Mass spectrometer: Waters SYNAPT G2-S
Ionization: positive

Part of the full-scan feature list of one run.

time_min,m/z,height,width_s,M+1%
5.17,207.0993,3.9e2,33,-
5.17,152.9225,2.7e2,49,-
5.17,496.2711,2.7e2,15,-
5.17,158.0964,2.1e2,56,-
5.17,114.0919,1.8e2,28,-
5.25,250.8999,2.3e3,198,-
5.25,269.9107,1.5e3,181,-
5.25,161.0963,8.6e2,28,-
5.25,133.0648,7.1e2,32,-
5.25,288.9184,6.2e2,40,-
5.25,460.2498,5.9e2,20,-
5.25,166.9585,5.6e2,207,-
5.25,193.1305,5.6e2,52,-
5.25,361.1826,3.7e2,25,-
5.25,120.0810,3.7e2,25,-
5.25,149.9273,3.6e2,36,-
5.25,402.8074,3.2e2,45,-
5.25,210.9284,2.8e2,48,-
5.25,396.7910,2.4e2,61,-
5.25,156.9657,1.7e2,32,-
5.25,171.9442,1.6e2,41,-
5.30,287.9191,4.8e2,36,-
5.30,133.9117,4.4e2,49,-
5.30,130.0078,3.3e2,65,-
5.30,234.8653,3.3e2,32,-
5.30,104.0089,3.2e2,120,-
5.30,220.9338,3.1e2,129,-
5.30,255.8792,3.0e2,117,-
5.30,246.8916,2.8e2,35,-
5.30,185.9252,2.8e2,41,-
5.30,141.0714,1.8e2,56,-
5.36,286.9221,1.3e3,36,-
5.36,613.3405,1.1e3,25,-
5.36,243.8841,7.3e2,158,-
5.36,142.9907,4.9e2,28,-
5.36,291.8654,4.2e2,32,-
5.36,310.9358,3.7e2,89,-
5.36,199.9437,2.7e2,45,-
5.36,273.8559,2.6e2,36,-
5.36,174.0822,2.5e2,28,-
